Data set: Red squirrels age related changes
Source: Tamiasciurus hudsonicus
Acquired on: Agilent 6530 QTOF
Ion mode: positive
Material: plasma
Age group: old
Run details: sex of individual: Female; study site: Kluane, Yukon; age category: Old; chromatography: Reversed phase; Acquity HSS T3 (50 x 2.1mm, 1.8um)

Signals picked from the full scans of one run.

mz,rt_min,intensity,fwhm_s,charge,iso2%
140.995,22.40,6.0e3,5,-,-
846.535,22.40,6.0e3,2,-,-
487.352,22.40,5.4e3,5,-,-
754.432,22.40,5.1e3,4,1,80
764.451,22.40,4.8e3,3,-,-
800.477,22.40,4.8e3,3,1,-
443.333,22.40,4.7e3,2,-,-
703.437,22.40,4.6e3,3,-,-
885.542,22.40,4.3e3,5,-,-
896.536,22.40,4.1e3,4,1,-
908.523,22.40,3.9e3,3,1,-
749.448,22.40,3.8e3,5,-,-
724.442,22.40,3.8e3,6,1,-
876.540,22.40,3.8e3,6,-,-
658.371,22.41,2.2e4,3,1,-
606.372,22.41,1.1e4,3,-,-
663.413,22.41,9.9e3,5,-,-
453.336,22.41,9.8e3,4,-,-
609.388,22.41,5.0e3,6,-,-
289.252,22.41,1.9e4,4,1,-
343.193,22.41,1.1e4,3,-,-
288.641,22.41,7.3e3,6,-,-
533.835,22.41,7.0e3,4,-,-
794.502,22.41,6.2e3,3,2,-
531.374,22.41,4.7e3,8,-,-
281.157,22.42,1.6e4,5,2,-
549.318,22.42,8.2e3,3,2,-
543.326,22.42,4.0e3,7,2,-
550.315,22.43,2.4e4,4,2,-
802.000,22.43,2.2e4,3,2,-
517.372,22.43,2.0e4,3,-,-
810.987,22.43,9.6e3,3,2,-
805.005,22.43,7.2e3,4,2,-
560.315,22.43,4.4e3,4,-,-
809.986,22.43,3.9e3,3,-,-
289.641,22.44,1.9e4,5,2,-
842.585,22.44,1.9e4,2,1,-
561.396,22.44,1.8e4,3,1,-
290.640,22.44,9.8e3,5,2,-
556.442,22.44,4.4e3,3,-,-
605.422,22.45,1.5e4,3,-,-
354.409,22.46,1.6e4,3,1,-
970.667,22.46,1.5e4,2,1,-
649.444,22.46,1.2e4,3,-,-
502.291,22.46,1.1e4,2,-,-
693.461,22.46,1.0e4,2,-,-
409.235,22.46,8.2e3,3,-,-
607.378,22.46,8.0e3,5,-,-
525.837,22.46,5.8e3,3,-,-
409.324,22.46,3.9e3,3,-,-
473.356,22.46,1.7e4,3,-,-
449.323,22.46,1.1e4,4,1,-
660.398,22.46,8.8e3,4,1,-
427.340,22.46,8.1e3,3,-,-
737.493,22.46,6.0e3,2,-,-
535.333,22.46,5.5e3,8,-,-
548.369,22.47,1.7e4,3,-,-
712.417,22.47,9.6e3,3,-,-
329.672,22.47,7.1e3,3,2,-
437.338,22.47,5.3e3,3,-,-
628.361,22.47,4.5e3,3,-,-
825.522,22.47,4.1e3,7,-,-
610.376,22.48,9.4e3,4,1,-
643.376,22.48,8.1e3,3,-,-
666.415,22.48,5.6e3,8,-,-
487.362,22.48,4.5e3,4,-,-
644.389,22.49,2.5e4,4,1,-
744.444,22.49,2.2e4,9,1,-
752.465,22.49,2.2e4,6,1,-
766.441,22.49,1.4e4,4,1,-
84.960,22.49,1.3e4,14,-,-
894.539,22.49,1.1e4,13,1,-
872.544,22.49,7.2e3,5,-,-
700.422,22.49,6.7e3,6,-,-
822.487,22.49,6.4e3,5,1,105
633.395,22.49,6.0e3,14,-,-
335.256,22.49,4.2e3,7,-,-
519.329,22.49,3.8e3,7,-,-
728.441,22.50,2.4e4,5,1,-
289.253,22.50,1.8e4,3,1,-
367.190,22.50,1.6e4,3,1,43
774.459,22.50,1.4e4,12,1,86
664.417,22.50,1.2e4,8,-,-
808.494,22.50,9.2e3,9,1,-
908.531,22.50,7.2e3,13,1,-
654.393,22.50,6.7e3,3,1,-
798.463,22.50,6.6e3,9,1,-
308.191,22.50,6.5e3,3,-,-
415.291,22.50,5.6e3,2,-,-
326.164,22.50,4.5e3,3,-,-
867.531,22.50,4.1e3,5,-,-
469.319,22.50,4.0e3,4,-,-
917.540,22.50,4.0e3,13,-,-
838.503,22.50,3.8e3,6,-,-
642.374,22.51,2.3e4,6,1,-
718.440,22.51,1.8e4,6,1,-
658.383,22.51,1.7e4,3,-,-
572.371,22.51,1.7e4,3,1,-
712.432,22.51,1.2e4,6,-,-
697.430,22.51,7.6e3,4,-,-
740.440,22.51,7.0e3,13,1,-
578.375,22.51,6.3e3,3,1,-
650.408,22.51,6.2e3,3,1,-
711.429,22.51,4.6e3,11,-,-
724.434,22.51,8.5e3,6,1,-
784.468,22.51,6.3e3,11,1,-
401.268,22.51,4.4e3,4,-,-
873.556,22.51,3.8e3,6,-,-
624.392,22.52,2.6e4,4,1,20
337.273,22.52,2.4e4,3,1,-
274.655,22.52,2.3e4,4,2,-
263.237,22.52,2.2e4,3,-,-
372.310,22.52,1.9e4,3,1,-
512.460,22.52,1.7e4,3,1,-
706.447,22.52,1.7e4,4,-,-
197.119,22.52,1.4e4,3,2,-
594.368,22.52,1.2e4,5,-,-
451.790,22.52,1.0e4,2,2,-
529.331,22.52,9.9e3,2,-,-
555.365,22.52,9.4e3,4,1,-
596.391,22.52,8.0e3,3,-,-
411.207,22.52,6.5e3,3,-,-
529.826,22.52,5.6e3,3,-,-
283.641,22.52,5.2e3,3,-,-
656.387,22.52,4.7e3,5,1,-
304.155,22.52,4.0e3,3,-,-
806.521,22.53,1.7e4,3,1,-
892.529,22.53,1.3e4,13,1,-
468.310,22.53,6.2e3,3,1,-
793.478,22.53,3.8e3,13,-,-
884.527,22.54,1.5e4,13,1,-
862.539,22.55,1.8e4,13,1,-
659.411,22.55,8.3e3,3,-,-
415.284,22.55,6.0e3,4,-,-
473.330,22.55,5.3e3,4,1,-
303.231,22.55,5.1e3,3,-,-
630.377,22.55,3.8e3,4,-,-
648.418,22.56,2.4e4,6,1,-
504.341,22.56,2.3e4,5,1,-
333.240,22.56,1.8e4,4,1,-
311.259,22.56,9.8e3,4,-,-
778.463,22.56,9.6e3,11,1,92
293.663,22.56,8.0e3,3,-,-
869.530,22.56,8.0e3,10,-,-
822.507,22.56,7.6e3,3,1,-
891.534,22.56,4.2e3,8,-,-
349.269,22.56,4.1e3,4,-,-
443.327,22.56,4.0e3,9,-,-
932.534,22.56,4.0e3,8,1,89
504.344,22.56,2.0e4,4,1,-
866.523,22.56,1.3e4,8,1,-
738.441,22.56,1.2e4,5,1,-
699.440,22.56,1.1e4,8,-,-
869.538,22.56,8.6e3,14,-,-
792.470,22.56,8.0e3,10,-,-
654.415,22.56,6.0e3,5,1,-
618.377,22.56,5.8e3,7,-,-
800.475,22.56,5.7e3,12,-,-
168.982,22.56,4.3e3,13,-,-
478.328,22.56,4.1e3,12,-,-
732.444,22.57,2.5e4,12,1,-
828.532,22.57,2.5e4,14,1,-
764.464,22.57,2.2e4,4,1,71
682.424,22.57,2.2e4,3,1,-
860.526,22.57,2.0e4,10,1,-
768.449,22.57,2.0e4,4,1,59
852.532,22.57,1.8e4,13,1,-
580.396,22.57,1.8e4,3,1,-
772.466,22.57,1.7e4,3,1,-
788.471,22.57,1.5e4,11,1,107
758.454,22.57,1.5e4,6,1,96
818.488,22.57,1.3e4,4,1,80
882.518,22.57,1.2e4,12,1,-
786.466,22.57,1.2e4,8,1,-
634.405,22.57,1.2e4,7,1,-
670.402,22.57,1.2e4,5,1,-
710.432,22.57,1.1e4,13,-,-
726.434,22.57,9.0e3,12,1,-
898.521,22.57,8.9e3,12,1,-
794.480,22.57,8.8e3,2,1,62
661.426,22.57,8.2e3,6,-,-
910.540,22.57,8.1e3,13,1,86
812.478,22.57,7.6e3,8,1,-
816.495,22.57,7.1e3,11,1,-
802.486,22.57,7.0e3,13,1,-
782.464,22.57,6.7e3,11,1,-
896.543,22.57,6.6e3,13,1,-
918.539,22.57,6.0e3,13,1,82
914.531,22.57,5.8e3,8,-,-
944.549,22.57,4.5e3,13,1,81
932.550,22.57,4.1e3,10,1,86
720.442,22.58,2.3e4,8,1,-
850.521,22.58,2.1e4,14,1,-
722.453,22.58,2.0e4,8,1,-
335.152,22.58,1.8e4,3,1,44
878.539,22.58,1.6e4,12,1,46
804.478,22.58,1.4e4,8,1,-
317.180,22.58,1.4e4,3,-,-
669.397,22.58,1.2e4,6,-,-
818.483,22.58,1.2e4,4,1,84
864.544,22.58,1.1e4,14,1,-
900.526,22.58,1.1e4,13,1,-
754.445,22.58,1.1e4,9,1,104
261.221,22.58,1.0e4,3,-,-
742.442,22.58,1.0e4,6,1,-
888.548,22.58,9.8e3,13,1,-
842.512,22.58,8.7e3,9,1,-
475.338,22.58,8.4e3,6,1,-
887.545,22.58,8.2e3,13,-,-
858.528,22.58,8.1e3,6,1,-
916.532,22.58,6.8e3,13,-,-
810.477,22.58,6.7e3,7,1,-
800.466,22.58,6.1e3,6,-,-
926.540,22.58,5.6e3,11,1,-
924.533,22.58,4.8e3,14,-,-
903.538,22.58,4.5e3,12,-,-
840.509,22.58,4.3e3,10,-,-
376.687,22.58,3.9e3,3,-,-
506.357,22.59,9.7e3,5,-,-
632.390,22.60,1.4e4,7,-,-
420.772,22.60,8.7e3,3,-,-
464.313,22.60,5.0e3,5,-,-
543.342,22.61,1.2e4,3,2,-
311.161,22.61,5.7e3,3,-,-
184.073,22.61,4.2e3,4,-,-
536.369,22.61,1.3e4,6,1,-
998.693,22.61,5.3e3,3,-,-
537.369,22.61,4.6e3,7,-,-
335.254,22.61,4.4e3,3,-,-
762.457,22.62,1.6e4,10,1,-
443.333,22.62,1.0e4,3,1,-
592.391,22.62,8.0e3,4,-,-
494.359,22.62,5.7e3,3,-,-
865.548,22.62,4.9e3,5,-,-
682.409,22.63,1.4e4,3,1,-
487.360,22.63,1.1e4,3,1,-
752.448,22.63,1.0e4,3,1,-
352.180,22.63,6.4e3,3,-,-
358.693,22.63,5.8e3,3,-,-
399.311,22.63,4.6e3,4,-,-
360.707,22.63,4.0e3,4,-,-
437.302,22.63,4.0e3,2,-,-
530.358,22.64,2.5e4,3,-,-
663.442,22.64,1.9e4,4,-,-
531.378,22.64,1.7e4,3,-,-
714.426,22.64,1.3e4,4,1,-
575.412,22.64,1.0e4,3,-,-
415.320,22.64,1.0e4,3,1,-
619.434,22.64,9.3e3,4,-,-
794.492,22.64,4.3e3,5,-,-
791.492,22.64,4.2e3,3,-,-
606.411,22.65,2.5e4,3,1,-
870.542,22.65,1.8e4,14,1,64
886.540,22.65,1.4e4,14,-,-
902.536,22.65,8.5e3,14,1,79
636.409,22.65,6.5e3,3,-,-
751.493,22.65,6.2e3,3,-,-
366.692,22.65,5.8e3,3,-,-
792.488,22.65,5.8e3,5,-,-
928.548,22.65,5.5e3,13,-,-
930.547,22.65,5.4e3,13,1,-
795.524,22.65,4.3e3,3,-,-
798.480,22.65,4.2e3,2,-,-
846.541,22.66,2.3e4,10,1,-
876.527,22.66,1.7e4,11,1,-
868.530,22.66,1.7e4,13,-,-
730.454,22.66,1.7e4,3,1,-
848.550,22.66,1.5e4,3,1,-
274.216,22.66,1.4e4,3,1,-
353.266,22.66,1.2e4,3,-,-
338.677,22.66,1.2e4,3,-,-
890.541,22.66,9.3e3,12,-,-
804.498,22.66,9.2e3,4,-,-
738.469,22.66,7.4e3,2,-,-
681.427,22.66,7.4e3,9,-,-
749.468,22.66,6.3e3,3,-,-
699.428,22.66,6.3e3,2,-,-
914.547,22.66,5.7e3,3,1,-
906.541,22.66,5.3e3,9,-,-
596.373,22.66,5.2e3,3,-,-
636.589,22.66,5.1e3,3,1,-
875.531,22.66,5.0e3,12,-,-
689.428,22.66,4.0e3,4,-,-
913.551,22.66,3.9e3,5,-,-
441.294,22.66,1.2e4,2,-,-
684.418,22.66,1.2e4,4,-,-
441.206,22.66,8.5e3,2,-,-
778.476,22.66,6.4e3,3,-,-
662.597,22.66,5.6e3,2,-,-
419.314,22.66,5.2e3,2,-,-
600.357,22.66,4.6e3,4,2,-
737.463,22.66,4.4e3,4,-,-
609.393,22.67,2.0e4,5,-,-
257.226,22.67,1.5e4,3,-,-
432.774,22.67,9.3e3,2,2,-
550.381,22.67,5.4e3,2,-,-
543.343,22.68,2.2e4,5,2,-
552.330,22.68,1.2e4,4,2,-
805.023,22.68,1.1e4,4,2,-
814.010,22.69,5.0e3,3,2,-
290.649,22.72,8.6e3,5,2,-
291.647,22.72,4.3e3,5,2,-
619.299,22.72,4.2e3,4,-,-
592.364,22.72,4.2e3,3,2,-
143.959,22.73,8.2e3,2,-,-
419.315,22.73,4.5e3,2,-,-
772.840,22.76,2.2e4,7,1,-
698.753,22.76,2.2e4,3,1,-
860.959,22.76,2.0e4,4,1,-
862.971,22.76,1.9e4,10,1,59
740.789,22.76,1.9e4,2,1,-
884.971,22.76,1.8e4,10,-,-
691.755,22.76,1.5e4,3,-,-
694.758,22.76,1.4e4,3,1,-
774.850,22.76,1.3e4,8,1,-
744.813,22.76,1.3e4,6,-,-
714.763,22.76,1.2e4,3,1,-
728.780,22.76,1.2e4,3,1,-
900.992,22.76,1.2e4,6,1,-
717.776,22.76,1.1e4,3,-,-
768.825,22.76,1.1e4,3,1,92
800.876,22.76,8.3e3,6,1,-
766.830,22.76,8.1e3,2,1,-
522.565,22.76,4.7e3,6,-,-
777.849,22.76,4.5e3,6,-,-
743.805,22.76,4.2e3,3,-,-
853.958,22.76,2.3e4,5,-,-
636.701,22.76,2.3e4,3,1,-
726.769,22.76,2.1e4,3,1,-
319.290,22.76,1.9e4,3,1,-
866.945,22.76,1.8e4,5,1,-
886.977,22.76,1.7e4,10,1,-
730.785,22.76,1.7e4,3,1,-
658.704,22.76,1.6e4,3,1,-
748.818,22.76,1.6e4,6,1,-
281.323,22.76,1.6e4,3,1,-
882.966,22.76,1.4e4,5,1,-
762.838,22.76,1.3e4,7,1,57
788.885,22.76,1.2e4,3,1,-
802.879,22.76,9.8e3,4,1,-
843.934,22.76,8.8e3,5,-,-
599.690,22.76,8.2e3,3,1,-
794.857,22.76,7.3e3,3,1,92
937.019,22.76,6.5e3,10,1,94
436.929,22.76,6.4e3,4,-,-
684.736,22.76,5.8e3,4,-,-
798.872,22.76,5.7e3,5,1,-
263.303,22.76,5.0e3,3,-,-
941.021,22.76,4.9e3,10,-,-
437.436,22.76,3.9e3,4,-,-
826.911,22.77,2.4e4,10,1,-
921.005,22.77,1.4e4,10,-,-
683.746,22.77,7.3e3,3,-,-
910.007,22.77,7.0e3,10,-,-
947.037,22.77,5.2e3,10,1,60
335.271,22.77,4.4e3,3,-,-
271.312,22.77,4.0e3,3,-,-
725.787,22.77,3.9e3,7,-,-
756.816,22.78,1.5e4,5,1,96
923.016,22.78,1.2e4,10,1,70
945.026,22.78,7.6e3,10,1,-
943.018,22.78,6.9e3,10,1,-
932.026,22.78,4.5e3,9,-,-
592.642,22.78,4.3e3,3,-,-
959.036,22.78,4.2e3,9,1,97
736.811,22.79,1.8e4,3,1,42
706.777,22.79,1.4e4,10,1,-
914.003,22.79,1.3e4,10,-,-
820.928,22.79,7.6e3,4,-,-
639.688,22.79,4.5e3,5,-,-
288.310,22.80,2.6e4,3,-,-
876.977,22.80,2.5e4,5,-,-
545.624,22.81,1.8e4,3,-,-
501.571,22.81,1.7e4,3,-,-
677.772,22.81,1.7e4,3,-,-
589.676,22.81,1.7e4,3,1,-
633.726,22.81,1.5e4,3,-,-
721.823,22.81,1.5e4,4,-,-
765.880,22.81,1.1e4,3,-,-
413.470,22.81,7.8e3,3,-,-
606.661,22.81,6.3e3,4,-,-
933.026,22.81,5.4e3,9,1,-
458.512,22.81,5.2e3,4,-,-
435.921,22.81,4.0e3,5,2,-
187.009,22.82,6.2e3,7,-,-
922.460,22.82,5.4e3,10,-,-
163.166,22.82,4.0e3,3,-,-
909.008,22.83,1.4e4,10,-,-
508.575,22.83,1.3e4,4,-,-
466.502,22.83,1.1e4,2,-,-
931.021,22.83,9.0e3,10,-,-
99.962,22.83,5.8e3,7,-,-
715.786,22.83,4.5e3,2,-,-
819.919,22.83,4.4e3,7,-,-
654.709,22.83,3.8e3,5,-,-
804.910,22.84,2.5e4,10,1,-
750.832,22.84,1.8e4,4,1,32
143.968,22.84,1.7e4,7,-,-
713.772,22.84,5.4e3,8,-,-
560.599,22.85,2.3e4,6,1,8
